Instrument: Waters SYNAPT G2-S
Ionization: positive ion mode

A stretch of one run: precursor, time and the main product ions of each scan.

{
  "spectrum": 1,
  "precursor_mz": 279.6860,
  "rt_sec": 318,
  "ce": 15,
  "mass_to_charge": [201.047,173.051,202.050,171.036,206.151,183.147,124.085,152.061,241.159,206.156,115.054,174.054,114.955,154.076,107.006,131.048,213.115,123.077,183.036,143.152,183.030,118.069,141.070,207.149,211.896,121.083,128.058,134.099,181.054,223.060,266.185,120.051,189.075,237.042,162.035,111.068],
  "abundance": [1.000,0.171,0.115,0.104,0.071,0.066,0.056,0.051,0.044,0.042,0.042,0.039,0.038,0.035,0.034,0.034,0.034,0.031,0.029,0.027,0.027,0.026,0.026,0.026,0.025,0.024,0.024,0.023,0.023,0.023,0.023,0.023,0.022,0.022,0.021,0.021]
}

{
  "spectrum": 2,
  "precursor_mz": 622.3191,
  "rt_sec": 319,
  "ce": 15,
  "mass_to_charge": [129.102,622.322,604.140,618.323,602.295,323.136,222.120,193.097,549.258,130.048,112.078,585.313,545.241,479.712,511.234,112.089,314.132,585.803,226.119,574.782,543.695,183.148,470.721,555.288,388.008,195.077,513.728,520.163,618.820,112.096,538.077,442.223,539.833,604.811,213.140,458.113],
  "abundance": [1.000,0.591,0.572,0.558,0.531,0.515,0.510,0.500,0.472,0.454,0.453,0.423,0.418,0.409,0.395,0.390,0.390,0.385,0.366,0.366,0.351,0.350,0.346,0.344,0.342,0.332,0.327,0.327,0.327,0.322,0.322,0.318,0.313,0.313,0.308,0.308]
}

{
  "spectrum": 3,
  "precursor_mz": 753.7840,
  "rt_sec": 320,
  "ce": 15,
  "mass_to_charge": [753.789,753.776,203.076,544.234,711.762,160.021,475.679,582.081,605.114,702.593,559.203,593.046,717.285,686.318,696.315,110.072,586.158,702.630,724.770,732.332,608.234,301.083,638.269,388.117,415.266,494.682,593.271,212.037,728.994,627.200,383.852,482.272,532.739,733.879,592.432,380.070],
  "abundance": [1.000,0.521,0.201,0.198,0.193,0.181,0.181,0.176,0.169,0.169,0.158,0.156,0.156,0.156,0.154,0.151,0.151,0.151,0.151,0.151,0.149,0.144,0.144,0.136,0.136,0.136,0.136,0.134,0.134,0.131,0.129,0.129,0.129,0.129,0.126,0.122]
}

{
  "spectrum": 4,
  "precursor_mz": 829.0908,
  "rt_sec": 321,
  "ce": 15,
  "mass_to_charge": [829.088,483.063,787.405,616.158,208.109,606.088,659.324,575.278,824.410,129.100,600.599,776.828,713.343,738.342,738.027,809.099,110.072,153.100,195.109,315.688,483.050,523.196,714.271,511.762,240.102,484.072,497.785,787.811,712.327,787.726,479.862,650.326,823.331,430.231,685.273,753.047],
  "abundance": [1.000,0.229,0.162,0.136,0.129,0.127,0.122,0.121,0.114,0.113,0.111,0.107,0.103,0.102,0.099,0.096,0.092,0.089,0.088,0.087,0.086,0.083,0.083,0.082,0.080,0.078,0.078,0.078,0.077,0.077,0.075,0.075,0.075,0.074,0.074,0.074]
}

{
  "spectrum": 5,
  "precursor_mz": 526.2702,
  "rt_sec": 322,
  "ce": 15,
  "mass_to_charge": [110.071,271.056,365.108,526.269,362.684,136.061,129.101,115.087,477.915,324.702,483.953,521.777,495.861,409.881,519.730,161.015,352.085,272.061,511.657,257.067,507.708,253.087,275.161,404.697,278.780,301.127,495.699,499.171,491.696,211.081,211.810,310.144,213.121,472.246,272.121,300.056],
  "abundance": [1.000,0.731,0.669,0.641,0.602,0.472,0.441,0.420,0.420,0.394,0.389,0.373,0.368,0.358,0.353,0.337,0.337,0.322,0.322,0.316,0.306,0.301,0.301,0.301,0.285,0.285,0.280,0.280,0.275,0.270,0.270,0.270,0.264,0.264,0.259,0.259]
}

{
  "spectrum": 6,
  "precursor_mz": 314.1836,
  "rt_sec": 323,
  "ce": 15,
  "mass_to_charge": [314.188,238.260,297.121,211.875,133.905,164.999,115.057,236.864,198.903,280.884,118.068,274.074,110.071,191.074,207.004,231.049,144.869,157.940,187.826,206.896,222.018,123.056,128.872,155.004,240.887,100.077,200.020,299.098,258.157,115.089,124.043,220.088,230.925,243.090,150.067,157.102],
  "abundance": [1.000,0.750,0.450,0.435,0.427,0.398,0.360,0.353,0.345,0.330,0.323,0.323,0.308,0.308,0.270,0.270,0.255,0.255,0.255,0.248,0.248,0.240,0.240,0.240,0.233,0.225,0.225,0.225,0.225,0.218,0.218,0.218,0.218,0.218,0.210,0.210]
}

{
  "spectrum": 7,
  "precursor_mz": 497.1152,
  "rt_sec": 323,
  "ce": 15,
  "mass_to_charge": [136.062,130.050,129.104,148.041,437.156,326.054,162.019,191.079,137.063,340.192,185.095,129.100,139.089,102.057,480.747,172.062,177.102,203.105,189.030,149.039,483.222,212.103,443.223,125.072,148.037,445.501,220.105,120.083,179.049,119.035,313.189,479.157,250.119,113.058,385.205,213.123],
  "abundance": [1.000,0.748,0.337,0.298,0.157,0.151,0.140,0.128,0.122,0.113,0.113,0.112,0.106,0.102,0.100,0.098,0.094,0.094,0.090,0.090,0.086,0.084,0.084,0.082,0.079,0.079,0.078,0.075,0.074,0.073,0.071,0.071,0.070,0.070,0.068,0.067]
}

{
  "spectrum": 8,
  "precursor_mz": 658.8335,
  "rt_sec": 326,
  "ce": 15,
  "mass_to_charge": [658.837,129.104,136.077,393.801,481.246,644.351,542.976,605.674,283.135,598.304,486.852,283.105,603.293,652.634,325.182,246.790,588.997,608.331,243.089,618.793,640.307,656.572,101.072,205.025,625.714,333.208,199.987,315.144,584.126,355.228,381.156,447.538,576.310,652.316,657.266,167.081],
  "abundance": [1.000,0.464,0.271,0.254,0.238,0.236,0.227,0.216,0.196,0.194,0.176,0.174,0.167,0.167,0.165,0.162,0.162,0.158,0.158,0.151,0.151,0.149,0.147,0.145,0.145,0.140,0.138,0.138,0.138,0.136,0.136,0.136,0.136,0.136,0.134,0.131]
}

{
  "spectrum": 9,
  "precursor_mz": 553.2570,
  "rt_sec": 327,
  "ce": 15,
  "mass_to_charge": [136.060,476.263,292.101,479.200,441.525,477.904,548.305,536.232,524.626,176.116,252.049,518.950,539.211,539.761,532.250,321.153,322.972,472.300,140.084,469.285,265.034,468.703,522.716,295.142,450.142,545.227,246.086,510.753,319.782,145.139,319.081,378.112,530.220,183.112,438.729,533.222],
  "abundance": [1.000,0.586,0.504,0.464,0.458,0.458,0.441,0.411,0.406,0.400,0.400,0.400,0.400,0.389,0.383,0.371,0.371,0.360,0.354,0.354,0.343,0.343,0.342,0.337,0.337,0.337,0.331,0.331,0.325,0.319,0.319,0.319,0.319,0.313,0.308,0.308]
}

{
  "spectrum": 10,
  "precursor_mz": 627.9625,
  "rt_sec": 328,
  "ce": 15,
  "mass_to_charge": [129.103,110.074,529.470,577.044,445.069,310.135,536.671,553.752,115.053,538.796,114.091,489.216,389.724,596.307,189.027,511.255,537.074,343.019,386.193,505.744,280.130,123.079,270.106,564.052,575.392,621.633,457.221,548.720,612.289,183.115,510.585,581.205,136.074,568.019,508.720,613.759],
  "abundance": [1.000,0.564,0.473,0.424,0.415,0.375,0.366,0.366,0.348,0.344,0.326,0.322,0.317,0.317,0.308,0.308,0.308,0.303,0.299,0.299,0.290,0.281,0.281,0.281,0.281,0.281,0.277,0.272,0.272,0.263,0.263,0.263,0.254,0.254,0.250,0.250]
}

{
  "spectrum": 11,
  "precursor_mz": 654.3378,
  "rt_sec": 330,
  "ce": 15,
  "mass_to_charge": [129.102,419.456,640.443,633.294,585.311,240.097,624.531,376.231,650.080,548.766,477.830,480.251,301.035,555.214,298.142,648.918,213.121,503.759,550.242,169.133,181.063,536.380,604.250,646.324,649.830,570.621,638.146,169.064,242.113,635.320,151.086,532.248,601.105,536.710,154.099,603.742],
  "abundance": [1.000,0.993,0.973,0.895,0.804,0.719,0.666,0.653,0.653,0.640,0.608,0.588,0.581,0.562,0.549,0.549,0.542,0.529,0.516,0.510,0.510,0.510,0.510,0.503,0.503,0.490,0.490,0.486,0.477,0.477,0.470,0.470,0.464,0.451,0.444,0.444]
}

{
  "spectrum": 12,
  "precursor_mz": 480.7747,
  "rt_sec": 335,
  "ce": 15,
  "mass_to_charge": [129.105,110.072,167.118,191.121,301.069,366.711,463.158,102.057,353.123,328.170,480.774,204.160,306.273,255.111,278.077,181.003,248.144,357.171,441.176,181.061,199.108,337.077,453.253,112.076,286.145,183.145,424.192,448.678,218.063,327.141,399.233,167.081,112.088,442.186,445.199,466.218],
  "abundance": [1.000,0.800,0.595,0.504,0.426,0.424,0.419,0.414,0.412,0.390,0.390,0.376,0.348,0.324,0.319,0.314,0.310,0.310,0.310,0.305,0.291,0.286,0.281,0.276,0.276,0.269,0.262,0.262,0.257,0.257,0.254,0.252,0.248,0.247,0.243,0.243]
}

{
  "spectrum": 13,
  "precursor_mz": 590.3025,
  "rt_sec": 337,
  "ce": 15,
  "mass_to_charge": [590.302,110.074,568.750,586.972,567.732,467.681,586.290,129.104,140.068,141.104,588.324,143.089,133.062,518.216,110.069,571.336,491.221,521.201,531.270,120.081,550.795,533.153,567.162,436.988,544.304,519.560,147.077,484.220,491.959,495.152,199.069,376.182,474.965,567.298,129.100,117.072],
  "abundance": [1.000,0.786,0.548,0.542,0.536,0.529,0.478,0.451,0.448,0.440,0.440,0.434,0.421,0.421,0.420,0.402,0.383,0.383,0.376,0.370,0.364,0.351,0.351,0.344,0.344,0.338,0.332,0.332,0.332,0.332,0.325,0.325,0.325,0.325,0.324,0.319]
}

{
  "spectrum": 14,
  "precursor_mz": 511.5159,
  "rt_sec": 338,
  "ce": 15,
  "mass_to_charge": [167.042,361.036,287.148,129.104,296.086,120.079,112.086,479.745,466.242,339.918,504.295,417.136,336.163,449.256,110.070,299.193,500.266,428.228,439.131,499.771,511.519,507.011,360.191,179.988,462.705,479.254,129.100,113.072,489.193,504.257,194.047,410.735,470.748,373.220,387.172,309.117],
  "abundance": [1.000,0.949,0.861,0.851,0.836,0.836,0.703,0.569,0.559,0.500,0.500,0.495,0.470,0.411,0.406,0.391,0.386,0.381,0.381,0.371,0.371,0.361,0.356,0.351,0.342,0.337,0.330,0.322,0.322,0.322,0.314,0.302,0.302,0.297,0.297,0.288]
}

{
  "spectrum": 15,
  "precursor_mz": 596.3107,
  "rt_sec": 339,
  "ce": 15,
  "mass_to_charge": [226.119,451.237,381.196,585.637,469.755,501.776,404.211,445.705,586.161,110.071,364.166,445.246,510.244,572.795,423.234,283.974,102.056,528.277,382.215,427.244,136.060,459.246,470.269,436.724,582.011,534.289,182.130,419.220,439.216,582.243,492.192,130.054,339.700,460.246,538.777,548.275],
  "abundance": [1.000,0.792,0.677,0.646,0.632,0.599,0.542,0.505,0.505,0.495,0.495,0.484,0.479,0.479,0.464,0.458,0.448,0.417,0.417,0.406,0.406,0.391,0.391,0.380,0.375,0.371,0.359,0.354,0.349,0.349,0.344,0.339,0.339,0.339,0.333,0.328]
}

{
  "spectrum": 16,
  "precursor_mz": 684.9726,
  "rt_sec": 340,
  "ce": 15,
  "mass_to_charge": [617.277,684.983,589.289,136.061,641.279,330.113,667.275,480.138,628.279,458.680,468.893,655.286,679.631,600.266,601.573,436.897,315.078,607.822,110.072,202.084,638.585,640.870,663.767,136.080,334.131,182.966,597.225,654.222,528.175,539.202,569.255,656.754,544.744,557.102,669.295,671.979],
  "abundance": [1.000,0.978,0.916,0.876,0.570,0.517,0.500,0.494,0.483,0.466,0.455,0.449,0.449,0.438,0.438,0.427,0.421,0.421,0.416,0.405,0.405,0.393,0.393,0.385,0.376,0.371,0.371,0.365,0.354,0.354,0.354,0.354,0.348,0.348,0.343,0.343]
}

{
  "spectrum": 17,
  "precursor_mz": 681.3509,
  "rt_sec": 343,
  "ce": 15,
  "mass_to_charge": [678.349,681.358,624.956,568.547,637.313,626.832,523.546,528.251,628.300,676.344,613.662,336.114,514.764,621.285,337.082,513.301,575.858,372.210,537.661,565.193,671.997,677.649,663.992,481.239,402.874,640.571,120.082,224.027,437.218,675.670,436.672,596.710,606.629,196.073,158.968,612.326],
  "abundance": [1.000,0.784,0.636,0.587,0.543,0.516,0.495,0.495,0.484,0.484,0.457,0.428,0.424,0.408,0.402,0.397,0.397,0.391,0.380,0.375,0.375,0.369,0.359,0.353,0.348,0.342,0.337,0.337,0.337,0.337,0.332,0.332,0.332,0.326,0.321,0.321]
}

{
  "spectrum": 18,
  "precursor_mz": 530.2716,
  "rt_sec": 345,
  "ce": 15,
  "mass_to_charge": [129.103,175.119,312.158,173.095,399.471,312.055,155.082,110.073,523.256,209.096,110.096,363.927,112.087,151.085,136.062,182.129,160.032,402.193,375.701,141.067,192.070,437.131,516.551,503.662,396.151,433.279,252.022,130.087,416.839,128.071,180.117,311.130,465.219,505.697,128.109,166.087],
  "abundance": [1.000,0.747,0.725,0.685,0.659,0.612,0.563,0.519,0.507,0.505,0.498,0.483,0.469,0.469,0.461,0.454,0.439,0.425,0.417,0.410,0.410,0.410,0.410,0.408,0.403,0.395,0.388,0.381,0.381,0.373,0.373,0.373,0.373,0.373,0.366,0.359]
}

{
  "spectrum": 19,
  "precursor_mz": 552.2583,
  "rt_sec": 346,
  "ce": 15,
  "mass_to_charge": [509.228,218.112,129.100,533.262,180.117,502.738,476.254,533.328,110.070,543.237,540.646,534.236,348.678,397.240,532.710,112.040,136.064,334.035,112.086,469.677,407.131,115.054,529.315,178.033,494.225,224.104,130.047,111.057,549.943,525.563,102.090,494.265,352.179,353.935,409.096,426.841],
  "abundance": [1.000,0.944,0.918,0.825,0.793,0.770,0.762,0.643,0.619,0.580,0.571,0.563,0.540,0.540,0.532,0.516,0.500,0.492,0.484,0.476,0.468,0.460,0.460,0.444,0.444,0.413,0.407,0.405,0.405,0.397,0.389,0.389,0.381,0.373,0.373,0.373]
}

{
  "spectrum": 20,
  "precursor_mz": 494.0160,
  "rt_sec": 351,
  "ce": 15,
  "mass_to_charge": [136.062,440.251,129.101,184.072,110.071,199.068,466.280,130.049,414.273,162.106,255.116,169.096,130.089,237.095,358.167,395.707,123.090,383.231,153.067,455.022,112.036,148.040,158.965,259.159,129.067,420.863,112.075,284.115,240.171,225.094,246.176,392.956,394.979,184.103,305.060,357.024],
  "abundance": [1.000,0.730,0.725,0.593,0.583,0.556,0.515,0.419,0.406,0.403,0.403,0.299,0.295,0.294,0.286,0.286,0.278,0.266,0.256,0.253,0.253,0.249,0.249,0.249,0.245,0.245,0.237,0.237,0.232,0.228,0.224,0.220,0.220,0.213,0.212,0.212]
}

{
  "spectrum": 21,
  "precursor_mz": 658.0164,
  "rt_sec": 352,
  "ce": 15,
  "mass_to_charge": [628.337,658.019,586.329,175.057,614.274,586.665,417.710,629.331,591.281,511.321,571.662,579.839,630.676,615.334,615.676,573.275,630.559,169.062,259.100,489.282,652.981,636.969,628.355,337.220,586.343,349.999,414.270,501.188,109.039,169.095,266.149,464.030,548.872,424.782,629.349,330.855],
  "abundance": [1.000,0.846,0.664,0.402,0.378,0.364,0.350,0.334,0.323,0.274,0.270,0.266,0.261,0.250,0.250,0.242,0.242,0.223,0.219,0.209,0.209,0.206,0.201,0.198,0.197,0.190,0.187,0.179,0.177,0.177,0.177,0.177,0.177,0.171,0.169,0.166]
}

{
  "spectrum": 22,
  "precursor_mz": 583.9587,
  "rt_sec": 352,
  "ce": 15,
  "mass_to_charge": [110.071,543.434,544.308,357.187,246.089,136.065,104.053,404.944,266.145,574.815,546.703,118.027,201.070,298.121,418.711,432.700,583.964,577.756,210.082,184.120,528.266,113.072,404.125,282.140,529.217,367.682,526.806,198.149,224.068,570.969,169.132,519.251,125.074,483.226,348.072,496.274],
  "abundance": [1.000,0.716,0.681,0.534,0.495,0.448,0.436,0.431,0.407,0.402,0.363,0.358,0.358,0.358,0.358,0.358,0.356,0.353,0.348,0.343,0.338,0.333,0.328,0.323,0.323,0.319,0.314,0.304,0.304,0.304,0.294,0.293,0.289,0.289,0.284,0.279]
}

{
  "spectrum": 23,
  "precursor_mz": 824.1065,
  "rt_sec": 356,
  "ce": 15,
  "mass_to_charge": [477.051,477.040,824.112,379.012,478.053,250.094,136.063,136.931,576.018,575.021,476.052,459.034,495.056,459.044,461.081,557.017,323.045,671.040,379.073,460.034,671.055,462.089,776.336,737.985,483.058,461.048,417.023,625.107,819.392,462.080,483.072,177.091,382.057,668.274,755.330,557.006],
  "abundance": [1.000,0.678,0.572,0.462,0.440,0.436,0.327,0.235,0.228,0.208,0.201,0.193,0.184,0.174,0.164,0.158,0.141,0.136,0.134,0.125,0.121,0.111,0.109,0.102,0.101,0.097,0.094,0.093,0.089,0.089,0.087,0.086,0.086,0.085,0.085,0.081]
}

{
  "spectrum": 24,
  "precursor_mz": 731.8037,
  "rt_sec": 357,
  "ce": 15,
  "mass_to_charge": [731.807,723.286,675.074,687.300,404.837,188.155,674.787,693.555,461.219,456.865,512.221,628.323,640.320,550.782,696.986,723.304,389.170,495.964,701.078,483.195,589.687,495.235,627.251,721.769,723.318,446.212,552.243,160.076,530.770,328.205,583.576,598.225,644.689,189.152,532.490,711.816],
  "abundance": [1.000,0.679,0.653,0.633,0.619,0.606,0.565,0.558,0.538,0.531,0.531,0.513,0.510,0.503,0.497,0.496,0.470,0.449,0.449,0.442,0.442,0.429,0.422,0.422,0.386,0.381,0.381,0.374,0.374,0.367,0.367,0.367,0.361,0.354,0.354,0.354]
}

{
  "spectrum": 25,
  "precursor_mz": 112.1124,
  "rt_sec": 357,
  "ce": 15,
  "mass_to_charge": [112.110],
  "abundance": [1.000]
}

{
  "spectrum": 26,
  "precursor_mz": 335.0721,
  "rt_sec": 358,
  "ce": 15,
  "mass_to_charge": [162.053,130.050,171.862,136.065,163.044,233.842,274.084,180.027,317.127,258.898,159.962,167.086,152.058,228.087,179.069,187.054,272.171,161.081,175.043,158.099,175.107,110.071,128.873,255.956,295.805,293.223,188.071,257.870,269.197,295.148,229.092,168.023,267.829,116.910,255.069,260.093],
  "abundance": [1.000,0.759,0.511,0.497,0.470,0.376,0.376,0.370,0.370,0.363,0.356,0.356,0.316,0.316,0.302,0.296,0.296,0.289,0.289,0.275,0.275,0.265,0.262,0.255,0.255,0.249,0.242,0.242,0.242,0.242,0.241,0.235,0.235,0.229,0.222,0.222]
}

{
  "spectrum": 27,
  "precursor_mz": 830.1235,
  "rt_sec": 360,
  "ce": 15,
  "mass_to_charge": [483.064,830.122,484.066,226.972,465.052,250.092,226.966,461.078,381.117,485.067,578.849,136.063,677.076,484.092,583.033],
  "abundance": [1.000,0.183,0.177,0.066,0.062,0.055,0.042,0.035,0.032,0.027,0.027,0.026,0.023,0.022,0.021]
}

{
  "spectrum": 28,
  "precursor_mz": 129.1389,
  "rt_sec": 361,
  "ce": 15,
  "mass_to_charge": [112.113,126.992],
  "abundance": [1.000,0.620]
}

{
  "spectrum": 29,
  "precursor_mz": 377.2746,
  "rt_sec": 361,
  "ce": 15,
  "mass_to_charge": [129.141,110.094,112.112,132.079,238.136,162.077,173.130,132.087,289.166,127.121,197.128,181.061,242.187,212.872,268.145,361.000,129.103,295.195,143.121,148.946,295.136,151.126,232.120,253.861,255.171,315.113,252.110,208.000,215.114,120.080,211.809,303.060,100.108,136.073,146.092,151.850],
  "abundance": [1.000,0.824,0.704,0.695,0.669,0.551,0.551,0.539,0.517,0.492,0.492,0.475,0.449,0.432,0.432,0.407,0.398,0.398,0.390,0.390,0.390,0.381,0.381,0.381,0.381,0.365,0.356,0.348,0.348,0.339,0.339,0.339,0.336,0.331,0.331,0.331]
}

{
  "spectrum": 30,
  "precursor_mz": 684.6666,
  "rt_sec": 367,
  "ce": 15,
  "mass_to_charge": [646.337,684.674,511.325,646.014,652.351,503.296,646.684,337.220,646.001,626.663,642.009,646.024,493.308,208.110,626.342,246.183,652.008,169.099,586.327,612.679,646.361,129.102,466.229,626.681,585.996,580.006,167.082,250.119,654.371,493.023,111.055,173.128,526.248,199.109,251.124,528.287],
  "abundance": [1.000,0.898,0.521,0.485,0.445,0.424,0.421,0.346,0.313,0.305,0.305,0.281,0.266,0.251,0.247,0.245,0.197,0.195,0.193,0.184,0.177,0.171,0.171,0.169,0.167,0.165,0.159,0.155,0.151,0.150,0.142,0.142,0.142,0.140,0.140,0.140]
}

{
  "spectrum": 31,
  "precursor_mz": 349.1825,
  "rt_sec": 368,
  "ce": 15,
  "mass_to_charge": [349.183,136.062,137.066,195.113,271.058,111.032,130.105,268.832,119.034,212.908,243.165,330.217,130.049,175.128,243.094,110.071,151.031,187.056,126.056,142.962,252.736,281.853,193.796,304.161,141.978,126.075,129.102,162.106,185.040,124.994,194.052,265.050,292.805,329.788,137.059,129.144],
  "abundance": [1.000,0.508,0.054,0.027,0.022,0.020,0.018,0.018,0.015,0.015,0.015,0.015,0.014,0.014,0.014,0.013,0.013,0.013,0.013,0.013,0.013,0.013,0.012,0.012,0.012,0.012,0.011,0.011,0.011,0.011,0.011,0.011,0.011,0.011,0.011,0.010]
}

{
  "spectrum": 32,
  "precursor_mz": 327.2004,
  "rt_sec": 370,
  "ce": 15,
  "mass_to_charge": [168.144,184.087,150.022,179.087,205.839,247.017,133.104,139.008,207.822,268.939,129.103,174.090,207.837,131.016,225.099,229.155,113.091,110.071,285.756,181.867,224.882,138.015,136.075,280.984,222.876,259.720,292.183,154.096,271.842,141.102,233.133,237.046,284.044,128.101,158.928,192.150],
  "abundance": [1.000,0.944,0.915,0.898,0.881,0.831,0.813,0.808,0.780,0.780,0.746,0.746,0.729,0.695,0.695,0.695,0.644,0.642,0.627,0.610,0.610,0.593,0.576,0.576,0.559,0.559,0.559,0.542,0.542,0.525,0.525,0.525,0.525,0.508,0.508,0.508]
}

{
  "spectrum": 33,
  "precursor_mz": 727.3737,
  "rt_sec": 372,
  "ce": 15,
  "mass_to_charge": [655.685,655.349,656.020,141.102,655.359,357.212,297.157,727.379,169.096,268.167,719.856,727.366,211.145,656.675,223.069,110.072,536.949,705.361,665.027,514.240,656.351,696.485,410.494,298.248,606.665,502.825,129.102,613.281,692.865,412.871,298.161,536.620,524.020,699.857,143.116,358.212],
  "abundance": [1.000,0.595,0.535,0.403,0.351,0.324,0.318,0.309,0.299,0.162,0.162,0.156,0.140,0.138,0.138,0.132,0.130,0.130,0.115,0.113,0.109,0.107,0.105,0.104,0.103,0.102,0.101,0.100,0.097,0.093,0.092,0.090,0.088,0.088,0.088,0.087]
}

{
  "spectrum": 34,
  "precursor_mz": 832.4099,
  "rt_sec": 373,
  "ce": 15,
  "mass_to_charge": [832.399,832.418,506.686,483.070,785.881,645.726,631.832,816.401,828.745,827.353,700.857,795.433,514.276,483.053,806.260,823.024,577.665,714.008,393.192,736.966,183.147,773.141,819.397,828.083,438.190,519.628,538.703,726.589,818.030,668.012,723.578,797.489,726.412,294.804,440.223,677.291],
  "abundance": [1.000,0.780,0.622,0.533,0.518,0.457,0.448,0.448,0.438,0.429,0.424,0.405,0.390,0.373,0.353,0.349,0.344,0.344,0.339,0.339,0.339,0.330,0.325,0.325,0.320,0.320,0.320,0.316,0.311,0.306,0.306,0.306,0.302,0.292,0.292,0.292]
}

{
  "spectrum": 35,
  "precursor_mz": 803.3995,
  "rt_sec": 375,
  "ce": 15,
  "mass_to_charge": [697.841,628.776,760.894,136.065,798.350,707.759,790.229,605.262,801.185,713.216,744.693,796.718,762.691,750.232,382.139,716.994,779.409,191.038,642.845,267.057,599.799,756.679,767.285,458.921,670.290,685.292,759.352,803.396,612.827,757.318,795.903,130.047,597.218,660.214,710.018,737.336],
  "abundance": [1.000,0.845,0.845,0.643,0.643,0.620,0.574,0.543,0.543,0.527,0.519,0.519,0.504,0.496,0.473,0.473,0.473,0.465,0.457,0.442,0.442,0.442,0.442,0.434,0.426,0.426,0.426,0.419,0.411,0.411,0.409,0.403,0.403,0.403,0.403,0.403]
}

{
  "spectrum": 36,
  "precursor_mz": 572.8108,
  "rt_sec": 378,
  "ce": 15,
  "mass_to_charge": [129.100,554.703,566.774,420.177,130.087,461.231,559.230,559.905,127.089,411.241,564.010,327.096,292.130,129.104,463.732,246.089,353.849,217.050,295.124,120.080,512.275,282.108,551.716,569.770,203.163,299.041,549.003,136.077,177.064,304.085,436.209,371.142,463.763,311.166,214.124,348.096],
  "abundance": [1.000,0.827,0.818,0.780,0.771,0.771,0.771,0.771,0.724,0.724,0.724,0.705,0.696,0.689,0.686,0.677,0.677,0.667,0.658,0.652,0.639,0.630,0.630,0.611,0.602,0.602,0.602,0.592,0.592,0.555,0.555,0.545,0.545,0.526,0.517,0.517]
}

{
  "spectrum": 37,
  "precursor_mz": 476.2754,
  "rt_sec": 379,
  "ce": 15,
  "mass_to_charge": [476.276,110.071,437.698,129.101,399.126,381.115,419.204,424.651,120.081,268.108,422.227,256.118,147.078,159.111,172.111,467.739,257.118,370.081,228.163,114.071,316.062,322.103,291.168,417.696,253.088,292.142,140.106,281.113,156.081,298.822,351.135,130.086,136.060,237.100,169.101,112.080],
  "abundance": [1.000,0.781,0.684,0.649,0.576,0.536,0.496,0.490,0.467,0.462,0.462,0.427,0.421,0.416,0.408,0.405,0.393,0.393,0.387,0.370,0.365,0.353,0.348,0.331,0.319,0.313,0.302,0.302,0.296,0.296,0.296,0.291,0.291,0.291,0.285,0.279]
}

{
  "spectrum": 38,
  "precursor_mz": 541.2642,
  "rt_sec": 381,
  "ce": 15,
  "mass_to_charge": [541.259,541.270,256.125,129.100,185.093,115.087,195.075,136.061,513.236,327.173,319.379,249.092,430.075,485.240,498.219,457.925,141.105,343.200,133.100,292.094,116.073,510.230,425.223,286.144,185.087,186.097,458.156,496.763,398.163,466.227,311.118,364.197,174.966,221.003,390.201,486.593],
  "abundance": [1.000,0.637,0.357,0.321,0.316,0.291,0.285,0.268,0.254,0.221,0.210,0.208,0.205,0.199,0.199,0.191,0.188,0.185,0.183,0.183,0.177,0.172,0.166,0.163,0.162,0.160,0.160,0.158,0.155,0.155,0.152,0.151,0.149,0.149,0.149,0.149]
}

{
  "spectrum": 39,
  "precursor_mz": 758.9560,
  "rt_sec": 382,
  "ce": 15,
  "mass_to_charge": [755.351,141.101,129.102,133.061,708.668,640.987,698.931,717.749,283.179,679.244,294.185,743.890,755.787,724.330,753.383,755.364,661.323,453.219,325.089,564.808,696.456,455.221,211.145,661.628,540.143,726.143,756.854,744.990,757.293,681.047,717.380,645.777,751.278,283.137,546.596,279.107],
  "abundance": [1.000,0.683,0.647,0.635,0.611,0.575,0.569,0.557,0.521,0.521,0.515,0.503,0.503,0.491,0.491,0.470,0.467,0.461,0.455,0.443,0.443,0.425,0.419,0.419,0.407,0.389,0.389,0.383,0.380,0.377,0.372,0.371,0.371,0.366,0.366,0.359]
}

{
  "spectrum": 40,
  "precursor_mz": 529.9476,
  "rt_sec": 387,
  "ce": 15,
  "mass_to_charge": [129.102,504.225,390.689,496.537,350.143,152.084,446.705,157.106,503.262,297.047,111.075,136.075,189.978,214.067,468.809,361.216,255.162,404.232,242.091,506.186,510.768,129.107,141.951,158.092,262.019,234.967,509.783,522.866,524.275,133.062,334.056,379.132,298.150,315.148,505.760,473.273],
  "abundance": [1.000,0.462,0.436,0.394,0.338,0.329,0.321,0.314,0.295,0.287,0.282,0.276,0.274,0.270,0.270,0.261,0.257,0.257,0.252,0.248,0.248,0.248,0.244,0.244,0.240,0.227,0.227,0.222,0.222,0.218,0.218,0.218,0.214,0.214,0.210,0.205]
}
